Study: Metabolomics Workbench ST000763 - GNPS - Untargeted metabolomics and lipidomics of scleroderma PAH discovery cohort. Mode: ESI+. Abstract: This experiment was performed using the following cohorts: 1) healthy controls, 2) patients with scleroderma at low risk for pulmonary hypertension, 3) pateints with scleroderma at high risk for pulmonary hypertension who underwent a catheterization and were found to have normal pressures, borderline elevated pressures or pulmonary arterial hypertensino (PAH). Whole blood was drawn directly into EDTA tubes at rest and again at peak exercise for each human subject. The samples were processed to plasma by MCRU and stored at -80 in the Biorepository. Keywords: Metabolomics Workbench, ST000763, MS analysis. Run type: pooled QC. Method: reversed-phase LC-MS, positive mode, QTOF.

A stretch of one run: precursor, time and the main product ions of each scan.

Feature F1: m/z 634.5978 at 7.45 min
313.272 100
599.498 50
634.592 49
617.510 47
337.272 26
339.289 17
361.272 17
287.236 13
239.148 11
269.225 9
335.257 8
311.257 6
203.178 3
243.210 3
261.219 3
239.235 2

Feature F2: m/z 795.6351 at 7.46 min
795.628 100
736.557 23
612.566 11
184.071 1

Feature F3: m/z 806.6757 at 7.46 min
748.617 100
184.073 22
747.600 3
665.580 3

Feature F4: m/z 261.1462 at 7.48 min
98.976 100
160.036 76
141.001 62
244.133 54
98.984 43
140.002 31
201.073 24
99.983 17
200.019 12

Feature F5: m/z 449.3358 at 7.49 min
419.312 100
449.337 86
59.063 64
410.304 17
162.948 8
420.316 4
419.812 4
262.257 3
222.014 3
262.245 3
184.072 2

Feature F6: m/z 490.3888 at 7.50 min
490.382 100
100.114 51
473.294 8
83.089 6

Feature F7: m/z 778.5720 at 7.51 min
778.568 100
387.287 17
637.552 7
392.292 7
420.322 4
510.294 3
720.569 2
361.271 2
743.628 2
184.072 2
473.316 2
467.248 2
359.268 1
617.195 1
418.301 1
359.247 1
743.582 1
221.046 1
307.306 1
735.509 1
441.313 1
418.325 1

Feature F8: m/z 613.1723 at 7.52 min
613.177 100
357.072 23
356.070 16
577.497 14
358.065 13
402.982 10
418.033 10
355.068 6
282.062 5
578.521 5
267.001 4
221.086 4
268.997 4
222.087 4
338.276 3
580.144 3
283.045 3
356.093 2
340.290 2
251.975 2
358.085 1
147.061 1
284.050 1
209.029 1
339.289 1
416.038 1
314.289 1
73.045 1
224.093 1

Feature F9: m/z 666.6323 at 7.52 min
666.633 100
311.294 23
369.351 8
610.410 4
554.337 2
553.332 2
609.394 2
552.324 2
631.539 2
497.261 2
610.389 1
498.278 1
497.277 1
498.250 1
123.114 1
553.361 1
496.256 1

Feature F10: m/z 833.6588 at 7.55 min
833.651 100
775.640 56
774.570 12
184.074 9
650.584 7
774.610 4
650.517 3
774.490 2
830.974 2

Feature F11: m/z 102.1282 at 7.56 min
102.130 100
60.048 53
60.085 28
58.069 6
74.099 4
72.085 2

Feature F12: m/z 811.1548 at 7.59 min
751.576 100
627.585 68
184.073 23
752.581 23
626.586 15
628.588 11
750.572 11
787.676 9
605.611 5
787.652 4
587.565 4
809.625 4
786.594 4
776.576 2
808.578 2

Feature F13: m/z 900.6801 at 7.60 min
900.673 100
813.679 86
184.073 20
795.681 2
602.341 2

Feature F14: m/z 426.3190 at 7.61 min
426.319 100
417.319 20
162.945 19
264.268 19
222.019 8
184.076 3
396.784 3
247.241 2
404.294 1
136.932 1
118.919 1
374.377 1

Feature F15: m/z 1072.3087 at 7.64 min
1072.300 100
355.068 17
371.101 15
445.118 11
429.088 10
1037.280 6
281.049 5
341.014 5
1037.243 5
503.107 4
519.129 3
577.121 2
1021.233 1
221.084 1
1068.833 1
297.080 1
295.100 1
223.067 1
266.994 1
207.030 1

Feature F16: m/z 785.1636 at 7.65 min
184.075 100
643.584 32
185.073 5
643.608 5

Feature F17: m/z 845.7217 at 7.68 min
787.665 100
845.716 20
184.074 19

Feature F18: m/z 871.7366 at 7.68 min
813.681 100
871.730 18
184.074 15

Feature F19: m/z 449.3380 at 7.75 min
449.337 100
59.063 58
410.326 4
419.345 3
419.323 2

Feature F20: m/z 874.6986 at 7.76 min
816.647 100
184.073 64
844.656 4
787.673 3
815.604 3

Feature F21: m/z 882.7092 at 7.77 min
824.643 100
882.704 21
184.071 8
852.627 5
822.536 2

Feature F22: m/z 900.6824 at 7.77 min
900.677 100
813.681 28
184.074 15
842.663 6
841.600 2
897.836 1
717.607 1

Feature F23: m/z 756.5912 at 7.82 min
756.585 100
337.274 32
420.322 23
615.571 13
460.277 2
754.188 2
184.074 1
335.329 1
738.584 1
322.352 1
392.291 1
306.276 1

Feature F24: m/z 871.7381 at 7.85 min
813.682 100
871.738 38
184.073 16
811.660 3
766.647 3

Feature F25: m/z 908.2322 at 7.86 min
908.235 100
355.069 24
371.101 23
850.666 22
445.117 15
429.088 13
281.054 7
341.022 6
519.133 6
823.672 4
266.997 4
823.637 3
764.588 2
223.060 2
490.342 2
297.085 2
503.103 2
521.112 2
184.074 1
184.079 1
826.690 1
813.631 1
490.373 1
640.600 1
73.053 1
147.064 1
299.063 1
849.644 1
848.134 1
848.603 1
824.668 1
521.130 1
447.098 1
431.079 1
430.331 1

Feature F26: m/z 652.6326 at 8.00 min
652.633 100
355.284 15
379.284 13
59.063 10
575.500 9
435.347 7
617.543 6
634.620 5
547.473 4
355.319 3
337.274 3
407.306 2
616.588 2
519.439 2
263.237 2
576.575 2
634.572 1
339.289 1
250.252 1
183.173 1
643.539 1
519.453 1
265.256 1
353.264 1
617.574 1
635.549 1
381.304 1
151.149 1
617.593 1
88.113 1
396.326 1
558.582 1
123.117 1
437.363 1
245.227 1
239.235 1

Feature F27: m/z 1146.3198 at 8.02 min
1146.321 100
355.068 13
1111.284 12
371.101 11
429.087 10
445.120 10
281.050 4
503.105 3
341.018 3
519.140 2
577.123 1
221.082 1
651.144 1
267.000 1
295.098 1
415.034 1
297.081 1
223.064 1

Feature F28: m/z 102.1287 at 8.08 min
102.129 100
60.048 44
60.085 33
58.068 7
74.098 5
72.083 2
57.075 1

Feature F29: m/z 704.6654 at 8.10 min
704.664 100
184.074 14
59.063 10
628.599 5
686.561 2
185.082 2
185.070 1

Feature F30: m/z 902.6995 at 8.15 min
902.697 100
815.699 25
184.073 13
844.674 1
843.607 1

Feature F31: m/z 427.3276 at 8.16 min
427.328 100
418.317 22
162.946 13
264.269 13
418.334 7
184.072 5
406.328 4
222.020 3
118.919 3
136.934 2
86.094 2
185.117 1
412.328 1
67.057 1
135.920 1
91.059 1

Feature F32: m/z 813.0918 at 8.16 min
184.074 100
809.638 39
650.646 20
627.530 20
265.271 19
125.000 9
264.254 6

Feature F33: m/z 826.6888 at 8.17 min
815.697 100
778.602 28
184.073 28
654.614 12
816.698 5

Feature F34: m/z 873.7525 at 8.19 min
815.698 100
873.748 18
184.073 16

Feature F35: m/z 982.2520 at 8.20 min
982.254 100
371.102 20
355.069 19
445.120 14
429.089 11
341.018 6
281.050 5
519.139 4
503.104 3
900.677 2
266.999 2
297.082 2
841.595 1
223.065 1
593.150 1
900.708 1
521.120 1
415.029 1
876.669 1
595.141 1
207.028 1
447.112 1
837.688 1

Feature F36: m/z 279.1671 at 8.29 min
98.976 100
159.033 64
149.023 53
158.997 43
201.046 29
219.091 17
219.054 17
205.085 5
88.113 4
173.054 3
121.029 3
219.017 3
54.989 2

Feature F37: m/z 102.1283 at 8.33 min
102.130 100
60.048 33
60.085 32
58.067 11
74.098 6
72.084 2
57.074 1
84.085 1

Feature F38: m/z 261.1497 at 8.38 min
98.976 100
159.032 80
141.001 59
159.000 37
99.978 36
141.042 32
140.001 27
201.057 26
82.997 14
99.986 14
220.099 13
160.037 11
54.987 7
159.999 6

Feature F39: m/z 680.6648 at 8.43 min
680.665 100
59.063 15
663.454 12
604.602 5
381.301 3
607.395 3
383.317 2
264.268 2
463.378 2
495.258 2
551.327 2
547.464 1
662.647 1
670.606 1
369.352 1
663.550 1
519.446 1
435.351 1
491.404 1
407.318 1
575.496 1
622.608 1
409.324 1
603.534 1
282.281 1
678.484 1

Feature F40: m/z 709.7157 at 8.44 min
709.717 100
88.114 37
604.600 21
622.610 8
264.269 3
632.624 1
236.236 1
586.603 1
